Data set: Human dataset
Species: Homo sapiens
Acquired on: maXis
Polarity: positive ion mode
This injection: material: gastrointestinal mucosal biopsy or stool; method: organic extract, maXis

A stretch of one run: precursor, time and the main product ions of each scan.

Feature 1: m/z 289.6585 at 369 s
# Very strong
184.073,237.993,240.100,256.002
# Strong
104.106,124.999,170.914,185.075,195.931,196.929,199.935,213.942,214.939,252.955,258.018,259.014,269.008
# Medium
98.983,190.925,206.926,222.946,272.999

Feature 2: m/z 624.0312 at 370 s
# Very strong
622.029
# Medium
477.988,540.005
# Weak
393.969,475.994,558.014,624.032

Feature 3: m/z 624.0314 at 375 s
# Very strong
622.029
# Medium
540.005
# Weak
393.969,475.992,477.989,558.015

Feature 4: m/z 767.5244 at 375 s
# Very strong
767.523
# Weak
104.110,133.088,175.133,178.120,184.077,226.168,337.113,414.883,436.822,438.936,459.225,505.564,510.748,514.244,586.337,661.096,704.914,722.769,757.244,764.584,765.597

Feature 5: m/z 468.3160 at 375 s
# Very strong
327.294
# Strong
296.299,328.298
# Medium
173.024
# Weak
95.086,98.983,142.023,253.254,329.304

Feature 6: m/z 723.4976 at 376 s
# Very strong
723.497
# Weak
132.068,147.049,184.076,191.016,319.108,322.208,335.229,338.198,351.038,371.016,384.934,395.451,400.920,407.183,412.082,424.038,466.298,491.380,504.067,531.227,599.833

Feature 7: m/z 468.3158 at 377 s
# Very strong
327.294
# Strong
328.298
# Medium
98.985,155.013,173.026,253.256,296.302
# Weak
95.086,123.120,142.028,297.302

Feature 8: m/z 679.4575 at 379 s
# Very strong
679.459
# Medium
184.071,632.388
# Weak
104.108,161.135,284.823,289.214,295.133,305.029,308.092,322.866,337.391,349.217,369.033,372.922,403.253,426.067,434.959,443.981,495.840,499.938,562.837

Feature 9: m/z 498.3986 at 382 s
# Very strong
184.072
# Strong
104.107,133.086,177.111
# Medium
111.119,175.096,178.115,185.077,186.076,195.121,217.103,219.138,239.148,243.230,258.107,313.268,327.201,426.137,436.411,438.344,478.340,496.337

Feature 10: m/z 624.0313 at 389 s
# Very strong
622.029
# Medium
477.987,540.005
# Weak
393.969,455.985,558.014

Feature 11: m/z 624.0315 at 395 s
# Very strong
622.029
# Medium
477.987,540.004
# Weak
393.969,558.015

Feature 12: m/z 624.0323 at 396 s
# Very strong
622.029
# Medium
540.005
# Weak
393.969,477.987,558.015

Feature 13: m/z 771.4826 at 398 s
# Very strong
771.483
# Weak
132.862,133.089,134.091,184.075,209.118,229.928,234.955,268.277,300.126,330.876,341.300,367.183,383.156,421.284,424.211,486.063,525.479,612.935,660.894,685.383,704.062

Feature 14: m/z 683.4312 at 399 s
# Very strong
683.431
# Weak
129.100,151.144,169.015,184.074,256.938,283.035,287.153,311.913,334.997,371.400,381.667,419.177,419.220,425.390,455.166,473.818,508.719,510.201,557.312,575.208,621.948

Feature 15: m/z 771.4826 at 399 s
# Very strong
771.483
# Weak
167.111,168.125,177.109,184.076,208.945,223.056,277.123,291.232,315.176,331.176,354.298,361.239,374.821,375.260,419.188,438.070,449.004,470.888,511.687,655.351,668.473

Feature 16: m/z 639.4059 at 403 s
# Very strong
639.407
# Weak
127.041,135.085,149.025,170.094,170.861,171.061,184.077,242.740,247.195,271.977,287.152,293.238,298.726,313.214,341.302,341.357,342.302,363.286,477.233,553.291,567.355

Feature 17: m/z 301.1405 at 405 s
# Very strong
299.349
# Strong
112.990,136.931,154.943
# Medium
104.110,118.921,158.189,159.192,162.947,167.039,172.952,180.958,184.074,186.222,187.224,189.866,192.956,210.970,225.886,228.976,298.344,301.138

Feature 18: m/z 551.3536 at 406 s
# Very strong
551.354
# Strong
184.073
# Medium
104.106,220.037,506.358,524.369
# Weak
125.000,163.016,211.032,240.100,251.945,256.002,282.008,341.307,376.000,465.244,489.286,507.362,521.261,522.264,524.265,540.267

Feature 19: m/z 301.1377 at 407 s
# Very strong
104.104,112.989,136.929,162.944,184.071,299.344
# Strong
118.917,125.000,135.921,180.956,185.077,198.965,210.963,228.974,298.344
# Medium
130.999,150.040,154.940,172.949,240.097,244.020,254.993

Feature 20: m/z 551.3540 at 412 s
# Very strong
551.353
# Strong
367.320
# Medium
155.009,173.018,184.075,368.318,380.315
# Weak
98.982,121.102,123.110,123.126,145.065,184.107,185.073,199.095,234.137,275.268,287.150,294.280,381.324,383.233,453.259

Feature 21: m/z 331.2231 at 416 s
# Very strong
240.268
# Strong
91.055,218.002,331.223
# Medium
106.076,121.121,131.090,158.937,166.945,181.024,182.921,211.126,212.240,221.193,226.011,226.950,236.013,255.047,269.833,286.845,309.874,314.023

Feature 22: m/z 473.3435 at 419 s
# Very strong
473.342
# Medium
107.086,125.097,134.978,145.986,159.042,169.023,184.077,193.189,198.024,227.046,229.018,233.112,282.827,295.936,313.115,325.974,335.761,339.290,379.282,427.217,436.183

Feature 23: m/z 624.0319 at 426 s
# Very strong
622.029
# Medium
477.987,540.005
# Weak
455.986,558.016

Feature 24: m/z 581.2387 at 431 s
# Very strong
393.084,581.241
# Strong
346.177,525.179
# Medium
147.114,163.109,217.159,219.173,227.048,233.161,260.159,283.107,295.101,302.146,314.117,347.183,371.192,394.089,439.336,465.240,466.232,526.178

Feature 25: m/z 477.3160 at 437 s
# Very strong
477.314
# Medium
113.067,125.033,140.990,156.024,168.025,184.072,186.084,193.933,215.020,240.090,246.867,303.119,319.855,326.336,336.023,339.284,340.018,370.202,412.692,436.150,475.342

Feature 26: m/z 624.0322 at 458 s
# Very strong
622.028
# Medium
477.988,540.005
# Weak
393.969,455.986,475.993,558.014

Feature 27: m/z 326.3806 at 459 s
# Very strong
326.380
# Strong
186.222
# Medium
187.225
# Weak
184.205

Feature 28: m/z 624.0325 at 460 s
# Very strong
622.029
# Medium
477.988,540.005
# Weak
475.992,558.015

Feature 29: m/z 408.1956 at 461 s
# Very strong
335.165
# Strong
333.149
# Medium
149.001,189.041,198.038,215.054,238.059,241.065,251.070,255.060,267.055,275.074,277.082,281.072,283.112,285.123,293.081,333.206,334.156,336.169,351.163,353.177

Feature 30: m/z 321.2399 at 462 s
# Very strong
119.043,140.891,184.205,186.221,188.925,192.182,201.011,219.029,219.176,225.880,248.982,259.165,259.905,279.129
# Strong
121.101,147.112,161.107,177.087,185.022,237.154,261.015,269.020

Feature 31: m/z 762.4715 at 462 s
# Very strong
335.165
# Strong
238.066,334.158,408.191
# Medium
184.071,199.150,240.065,256.076,266.065,289.827,306.785,336.173,336.235,338.271,351.975,353.174,393.777,409.197,410.198,442.449,493.100,553.958

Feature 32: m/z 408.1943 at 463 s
# Very strong
335.165
# Strong
161.008,333.149
# Medium
120.056,135.085,149.015,151.992,157.021,185.013,237.054,238.063,242.090,267.064,269.087,277.087,284.116,309.762,336.170,351.155,352.175,353.179,354.174

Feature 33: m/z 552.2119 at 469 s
# Very strong
211.916,229.927,247.936,285.952
# Strong
212.925,227.947,239.945,242.955,257.957
# Medium
104.106,169.998,170.914,181.939,184.072,186.931,188.925,210.942,230.930,245.957,283.135,283.956,369.340

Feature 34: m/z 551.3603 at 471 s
# Very strong
170.002,188.012,282.129,283.133,285.952
# Strong
113.974,115.956,127.990,129.970,142.006,155.986,173.996,184.019,198.034,239.949,284.138,301.143,319.158
# Medium
202.025,210.034,226.063,242.957

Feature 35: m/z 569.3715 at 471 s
# Very strong
129.968,159.981,170.000,184.017,188.012,203.029,282.128,301.145,360.191,419.178
# Strong
133.061,185.999,199.041,240.944,279.099,280.121,283.131,284.144,300.126,319.153,338.183,350.174

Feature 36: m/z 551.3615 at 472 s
# Very strong
170.000,184.017,282.127,285.952
# Strong
127.991,141.972,142.008,159.980,188.011,210.928,211.916,212.047,227.948,229.928,240.080,283.136,284.139,301.145,319.157
# Medium
115.955,129.974,299.129

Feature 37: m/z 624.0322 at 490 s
# Very strong
622.029
# Medium
477.988,540.005
# Weak
393.970,413.976,455.987,475.993,558.014

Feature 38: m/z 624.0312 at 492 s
# Very strong
622.029
# Medium
477.988,540.005
# Weak
393.969,558.014

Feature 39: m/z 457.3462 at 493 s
# Very strong
457.348
# Medium
100.089,109.061,121.099,131.986,133.061,158.972,160.961,163.111,166.988,170.002,172.017,227.107,241.008,251.071,261.931,278.333,321.122,361.813,376.034,409.307,455.306

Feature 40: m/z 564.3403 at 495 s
# Very strong
219.173
# Strong
220.176,346.177
# Medium
119.089,128.063,161.097,163.999,203.144,217.158,260.163,261.167,346.122,351.251
# Weak
131.092,159.080,161.127,208.038,222.066,241.018,364.066,524.095,561.391

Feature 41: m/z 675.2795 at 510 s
# Very strong
184.074,675.280
# Strong
367.198,370.986,409.168
# Medium
117.073,123.115,196.775,212.103,223.030,224.147,275.076,281.129,293.156,296.929,384.158,397.319,405.799,451.134,454.954,471.376,659.204

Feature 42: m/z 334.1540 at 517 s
# Very strong
170.991
# Strong
130.996,140.987,142.998,145.013,151.003,152.992,153.020,153.988,154.999,156.975,157.013,167.032,169.013,174.988,179.034,184.979,185.009,189.002,198.999,199.023,225.037

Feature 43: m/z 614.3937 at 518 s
# Very strong
334.158
# Strong
277.086,278.093,295.096,332.143,335.162
# Medium
155.986,210.031,224.048,236.047,238.063,255.068,263.069,264.079,275.071,281.078,291.102,296.105,333.147,336.164,337.164,352.168

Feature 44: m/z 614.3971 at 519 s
# Very strong
334.159
# Strong
277.086,278.093,295.099,335.165
# Medium
141.974,165.971,170.001,174.993,192.020,224.053,236.049,255.066,263.069,264.076,275.071,276.079,278.128,291.106,332.144,336.169,353.173

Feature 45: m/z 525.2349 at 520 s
# Very strong
525.237
# Medium
90.089,104.104,163.109,173.029,184.070,184.096,184.887,225.042,233.152,264.944,295.195,334.164,339.219,341.302,342.310,362.324,391.164,421.272,452.917,505.116,506.252

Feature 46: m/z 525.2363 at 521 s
# Very strong
525.235
# Medium
184.069,341.302
# Weak
109.103,117.067,143.997,153.982,220.904,255.139,266.944,267.701,277.092,313.112,321.218,356.231,361.151,364.032,381.035,391.162,392.167,430.316,465.225

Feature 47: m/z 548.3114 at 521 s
# Very strong
313.120
# Strong
171.117,283.111,447.193
# Medium
133.067,175.020,207.139,227.045,231.075,232.124,245.074,257.054,285.901,293.173,314.126,369.181,384.305,448.194,488.683,494.002,503.257,504.249

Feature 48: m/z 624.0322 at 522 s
# Very strong
622.029
# Medium
477.989,540.005
# Weak
393.971,558.015

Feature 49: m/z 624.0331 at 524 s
# Very strong
622.029
# Medium
477.987,540.005
# Weak
393.969,455.986,475.992,558.016

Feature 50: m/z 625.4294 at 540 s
# Very strong
622.023
# Strong
623.027
# Medium
477.985,540.001,541.000,558.009
# Weak
351.958,393.968,475.989

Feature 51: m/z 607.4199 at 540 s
# Very strong
170.001,184.015,188.010,310.154,312.169,351.221,607.412
# Strong
113.975,129.969,142.005,159.979,173.995,185.998,198.032,202.024,212.048,226.060,311.163,327.156,327.180,329.174,347.182

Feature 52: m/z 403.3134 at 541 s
# Very strong
403.314
# Strong
115.962
# Medium
105.953,114.089,117.958,119.911,123.962,159.970,166.063,171.000,172.994,203.044,242.032,249.073,249.929,254.924,266.926,273.145,276.100,363.256,397.952,401.301

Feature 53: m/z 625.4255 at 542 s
# Very strong
622.019
# Strong
623.021
# Medium
477.982,539.996,540.997,558.006
# Weak
393.965,413.972,415.966,455.980,475.986

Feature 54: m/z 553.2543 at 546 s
# Very strong
553.252
# Medium
119.080,183.062,184.887,205.019,238.119,253.051,295.191,299.173,331.212,419.177
# Weak
166.123,193.029,235.025,335.244,361.874,396.990,417.990,419.219,432.087,435.221,511.266

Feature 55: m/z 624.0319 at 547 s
# Very strong
622.028
# Medium
477.988,540.005,558.014
# Weak
393.970,475.993

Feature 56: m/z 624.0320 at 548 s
# Very strong
622.029
# Medium
477.988,540.005
# Weak
393.971,455.987,475.993,558.015

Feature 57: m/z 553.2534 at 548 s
# Very strong
553.256
# Medium
141.120,150.982,156.006,237.237,242.223,253.114,254.926,283.329,335.252,355.208,355.328,361.692,372.792,389.992,392.071,409.098,419.181,427.081,449.687,512.254,551.366

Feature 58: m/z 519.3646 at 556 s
# Very strong
519.361
# Medium
78.109,124.088,127.075,149.973,155.069,158.071,169.124,171.027,186.087,212.132,255.174,265.051,266.970,314.217,331.025,393.216,413.164,443.319,457.727,469.187,479.307

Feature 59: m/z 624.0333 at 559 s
# Very strong
622.029
# Medium
477.987,540.004
# Weak
393.969,455.986,475.992,558.016,624.034

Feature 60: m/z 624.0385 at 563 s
# Very strong
622.035
# Medium
393.972,477.994,540.009,558.022
# Weak
413.979,455.991,475.998,624.038

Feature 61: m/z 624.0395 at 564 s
# Very strong
622.034
# Medium
477.993,540.009,558.021
# Weak
393.974,455.992,475.996,624.038

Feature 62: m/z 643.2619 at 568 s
# Very strong
643.261
# Weak
151.105,156.984,205.001,211.250,219.046,228.044,240.070,254.142,267.085,301.168,305.085,325.956,340.025,357.192,375.147,391.181,428.074,436.949,441.256,623.294,640.298

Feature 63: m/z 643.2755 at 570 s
# Very strong
643.277
# Medium
236.935,375.159,435.236
# Weak
122.028,177.157,184.073,209.070,224.038,300.134,313.144,326.132,326.157,337.727,344.187,351.311,354.181,379.809,419.173,539.291,546.665,599.391
